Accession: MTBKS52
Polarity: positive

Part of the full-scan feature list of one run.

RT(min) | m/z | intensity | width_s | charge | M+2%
17.59 | 602.565 | 4.1e1 | 4 | - | -
17.59 | 629.586 | 2.6e1 | 4 | - | -
17.59 | 556.587 | 2.1e1 | 8 | - | -
17.59 | 537.535 | 2.0e1 | 4 | - | -
17.59 | 304.983 | 2.0e1 | 8 | - | -
17.60 | 520.495 | 2.4e1 | 7 | - | -
17.60 | 523.506 | 2.4e1 | 5 | - | -
17.61 | 663.661 | 3.5e1 | 3 | - | -
17.61 | 554.581 | 3.2e1 | 5 | - | -
17.61 | 586.544 | 3.0e1 | 6 | - | -
17.61 | 141.147 | 2.2e1 | 2 | - | -
17.61 | 639.554 | 1.7e1 | 6 | - | -
17.61 | 359.237 | 1.5e1 | 6 | - | -
17.62 | 550.549 | 4.3e1 | 5 | - | -
17.62 | 682.650 | 3.3e1 | 3 | - | -
17.62 | 530.846 | 2.6e1 | 3 | - | -
17.62 | 598.828 | 1.2e1 | 4 | - | -
17.63 | 628.586 | 3.5e1 | 3 | - | -
17.63 | 613.537 | 1.6e1 | 4 | - | -
17.64 | 549.523 | 2.6e1 | 7 | - | -
17.64 | 809.868 | 1.7e1 | 8 | - | -
17.64 | 721.708 | 1.4e1 | 4 | - | -
17.64 | 339.363 | 1.2e1 | 8 | - | -
17.65 | 688.658 | 4.0e1 | 6 | - | -
17.65 | 802.798 | 3.1e1 | 7 | - | -
17.65 | 643.595 | 2.9e1 | 4 | - | -
17.65 | 413.278 | 2.6e1 | 8 | - | -
17.65 | 597.631 | 2.1e1 | 5 | - | -
17.66 | 621.624 | 3.8e1 | 17 | - | -
17.66 | 587.538 | 2.9e1 | 4 | - | -
17.66 | 217.110 | 1.9e1 | 2 | - | -
17.66 | 723.669 | 1.3e1 | 6 | - | -
17.67 | 659.634 | 3.3e1 | 5 | - | -
17.67 | 541.549 | 1.9e1 | 5 | - | -
17.67 | 938.777 | 1.7e1 | 8 | - | -
17.67 | 557.478 | 1.7e1 | 5 | - | -
17.67 | 635.626 | 3.7e1 | 5 | - | -
17.67 | 129.992 | 3.5e1 | 11 | - | -
17.67 | 623.641 | 3.0e1 | 6 | - | -
17.67 | 666.840 | 2.9e1 | 3 | - | -
17.67 | 870.796 | 2.8e1 | 8 | - | -
17.67 | 537.920 | 2.7e1 | 6 | - | -
17.67 | 598.851 | 1.7e1 | 4 | - | -
17.67 | 100.116 | 8.1e0 | 3 | - | -
17.68 | 401.950 | 3.0e1 | 12 | - | -
17.68 | 605.912 | 2.7e1 | 7 | - | -
17.68 | 498.513 | 2.0e1 | 7 | - | -
17.68 | 493.477 | 9.1e0 | 4 | - | -
17.69 | 469.935 | 4.3e1 | 5 | - | -
17.69 | 518.483 | 1.6e1 | 6 | - | -
17.69 | 909.780 | 1.5e1 | 5 | - | -
17.70 | 607.600 | 4.3e1 | 3 | - | -
17.70 | 574.547 | 4.0e1 | 7 | - | -
17.70 | 595.598 | 3.4e1 | 5 | - | -
17.70 | 734.804 | 2.7e1 | 4 | - | -
17.70 | 572.522 | 2.6e1 | 5 | - | -
17.71 | 658.627 | 4.0e1 | 6 | - | -
17.71 | 577.561 | 3.7e1 | 5 | - | -
17.71 | 567.571 | 3.2e1 | 4 | - | -
17.72 | 588.545 | 3.7e1 | 7 | - | -
17.72 | 561.525 | 3.3e1 | 5 | - | -
17.72 | 677.682 | 2.9e1 | 6 | - | -
17.72 | 611.645 | 2.1e1 | 5 | - | -
17.72 | 673.908 | 1.6e1 | 5 | - | -
17.72 | 756.732 | 1.4e1 | 4 | - | -
17.72 | 534.503 | 3.6e1 | 4 | - | -
17.72 | 601.551 | 3.5e1 | 8 | - | -
17.72 | 627.565 | 3.2e1 | 13 | - | -
17.72 | 539.536 | 2.5e1 | 4 | - | -
17.72 | 573.519 | 2.3e1 | 9 | - | -
17.72 | 569.593 | 2.1e1 | 2 | - | -
17.72 | 558.507 | 1.8e1 | 5 | - | -
17.72 | 541.568 | 1.8e1 | 5 | - | -
17.72 | 517.473 | 1.6e1 | 5 | - | -
17.73 | 630.611 | 4.1e1 | 4 | - | -
17.73 | 553.561 | 3.9e1 | 4 | - | -
17.73 | 638.668 | 3.8e1 | 8 | - | -
17.73 | 718.746 | 2.9e1 | 4 | - | -
17.73 | 599.527 | 2.4e1 | 6 | - | -
17.73 | 495.475 | 1.5e1 | 6 | - | -
17.73 | 508.957 | 1.1e1 | 5 | - | -
17.74 | 631.586 | 3.8e1 | 6 | - | -
17.74 | 615.575 | 3.7e1 | 5 | - | -
17.74 | 634.891 | 3.4e1 | 3 | - | -
17.74 | 659.624 | 2.9e1 | 5 | - | -
17.74 | 560.524 | 2.9e1 | 6 | - | -
17.75 | 629.581 | 4.0e1 | 5 | - | -
17.75 | 524.522 | 3.7e1 | 4 | - | -
17.75 | 600.549 | 3.6e1 | 5 | - | -
17.75 | 572.532 | 2.5e1 | 4 | - | -
17.75 | 521.496 | 2.2e1 | 2 | - | -
17.75 | 468.456 | 9.1e0 | 4 | - | -
17.76 | 662.667 | 4.4e1 | 6 | - | -
17.76 | 565.564 | 4.2e1 | 8 | - | -
17.76 | 617.582 | 4.0e1 | 7 | - | -
17.76 | 688.677 | 3.8e1 | 4 | - | -
17.76 | 589.539 | 3.7e1 | 4 | - | -
17.76 | 682.665 | 2.9e1 | 4 | - | -
17.76 | 800.789 | 1.7e1 | 5 | - | -
17.77 | 574.534 | 3.7e1 | 4 | - | -
17.77 | 548.526 | 3.5e1 | 9 | - | -
17.77 | 557.487 | 1.7e1 | 7 | - | -
17.77 | 147.989 | 1.1e1 | 3 | - | -
17.77 | 588.556 | 4.1e1 | 3 | - | -
17.77 | 609.490 | 2.8e1 | 3 | - | -
17.77 | 657.617 | 2.8e1 | 3 | - | -
17.78 | 642.596 | 3.7e1 | 5 | - | -
17.79 | 129.995 | 3.4e1 | 4 | - | -
17.81 | 685.668 | 1.8e1 | 5 | - | -
17.82 | 103.511 | 4.3e1 | 3 | - | -
17.83 | 156.984 | 3.7e1 | 3 | - | -
17.83 | 240.895 | 4.0e1 | 4 | - | -
17.84 | 158.008 | 2.5e1 | 4 | - | -
17.85 | 159.974 | 4.4e1 | 4 | - | -
17.85 | 125.970 | 4.2e1 | 5 | - | -
17.85 | 391.801 | 3.0e1 | 4 | - | -
17.85 | 124.965 | 2.1e1 | 6 | - | -
17.85 | 403.826 | 2.0e1 | 4 | - | -
17.86 | 390.804 | 7.2e0 | 5 | - | -
17.87 | 139.473 | 1.6e1 | 4 | - | -
17.87 | 108.969 | 1.5e1 | 8 | - | -
17.87 | 109.967 | 1.1e1 | 4 | - | -
17.88 | 293.867 | 3.9e1 | 4 | - | -
17.88 | 353.847 | 3.3e1 | 4 | - | -
17.88 | 414.763 | 2.0e1 | 5 | - | -
17.89 | 171.998 | 3.9e1 | 8 | - | -
17.90 | 420.795 | 3.7e1 | 4 | - | -
17.90 | 187.975 | 1.7e1 | 2 | - | -
17.92 | 537.716 | 1.3e1 | 4 | - | -
17.93 | 109.023 | 2.1e1 | 10 | - | -
17.93 | 125.477 | 1.1e1 | 5 | - | -
17.94 | 112.967 | 4.1e1 | 8 | - | -
17.94 | 263.876 | 3.5e1 | 2 | - | -
17.94 | 127.971 | 1.5e1 | 3 | - | -
17.94 | 153.007 | 2.2e1 | 3 | - | -
17.94 | 148.477 | 1.5e1 | 10 | - | -
17.95 | 110.524 | 4.3e1 | 15 | - | -
17.95 | 163.992 | 1.8e1 | 6 | - | -
17.95 | 218.874 | 1.0e1 | 6 | - | -
17.95 | 148.971 | 9.1e0 | 2 | - | -
17.95 | 104.511 | 7.1e0 | 3 | - | -
17.96 | 145.938 | 2.4e1 | 6 | - | -
17.97 | 140.998 | 2.1e1 | 4 | - | -
17.97 | 288.894 | 2.0e1 | 3 | - | -
17.97 | 127.464 | 1.5e1 | 5 | - | -
17.97 | 478.728 | 1.3e1 | 5 | - | -
17.97 | 364.810 | 1.2e1 | 4 | - | -
17.98 | 109.027 | 2.1e1 | 7 | - | -
17.98 | 102.095 | 1.4e1 | 6 | - | -
17.98 | 125.967 | 1.3e1 | 8 | - | -
17.99 | 136.469 | 1.4e1 | 6 | - | -
17.99 | 306.894 | 1.0e1 | 5 | - | -
17.99 | 221.921 | 6.1e0 | 5 | - | -
17.99 | 332.893 | 6.1e0 | 4 | - | -
17.99 | 117.940 | 2.1e1 | 8 | - | -
17.99 | 161.469 | 7.1e0 | 3 | - | -
17.99 | 122.967 | 7.1e0 | 6 | - | -
17.99 | 109.960 | 4.1e0 | 5 | - | -
18.00 | 183.992 | 2.9e1 | 7 | - | -
18.00 | 138.999 | 1.8e1 | 4 | - | -
18.00 | 136.466 | 1.3e1 | 8 | - | -
18.00 | 481.727 | 1.0e1 | 8 | - | -
18.01 | 146.980 | 2.5e1 | 7 | - | -
18.01 | 185.922 | 1.7e1 | 7 | - | -
18.01 | 261.884 | 1.7e1 | 3 | - | -
18.01 | 141.005 | 1.2e1 | 4 | - | -
18.02 | 318.802 | 3.8e1 | 6 | - | -
18.03 | 181.000 | 2.5e1 | 13 | - | -
18.03 | 102.098 | 1.5e1 | 4 | - | -
18.03 | 181.996 | 7.1e0 | 5 | - | -
18.03 | 125.473 | 7.1e0 | 4 | - | -
18.04 | 184.987 | 3.1e1 | 5 | - | -
18.04 | 452.812 | 9.1e0 | 5 | - | -
18.04 | 385.818 | 5.1e0 | 4 | - | -
18.05 | 112.964 | 3.6e1 | 7 | - | -
18.05 | 285.906 | 2.3e1 | 3 | - | -
18.05 | 145.975 | 2.1e1 | 3 | - | -
18.05 | 406.802 | 2.0e1 | 5 | - | -
18.05 | 111.526 | 1.0e1 | 4 | - | -
18.05 | 391.280 | 6.1e0 | 5 | - | -
18.05 | 131.980 | 1.6e1 | 11 | - | -
18.05 | 127.459 | 1.4e1 | 7 | - | -
18.06 | 480.731 | 3.1e1 | 15 | - | -
18.06 | 185.927 | 1.6e1 | 5 | - | -
18.06 | 125.477 | 7.1e0 | 7 | - | -
18.07 | 318.953 | 1.1e1 | 5 | - | -
18.08 | 112.962 | 3.0e1 | 8 | - | -
18.08 | 295.899 | 1.7e1 | 5 | - | -
18.08 | 677.620 | 5.1e0 | 6 | - | -
18.08 | 100.014 | 5.0e0 | 2 | - | -
18.09 | 361.804 | 1.9e1 | 6 | - | -
18.09 | 146.987 | 1.4e1 | 5 | - | -
18.09 | 274.338 | 6.1e0 | 5 | - | -
18.09 | 121.124 | 4.1e0 | 4 | - | -
18.10 | 276.900 | 3.2e1 | 4 | - | -
18.10 | 241.892 | 2.6e1 | 5 | - | -
18.10 | 151.950 | 8.1e0 | 5 | - | -
18.10 | 244.879 | 2.8e1 | 7 | - | -
18.11 | 140.963 | 2.8e1 | 5 | - | -
18.11 | 334.889 | 1.7e1 | 5 | - | -
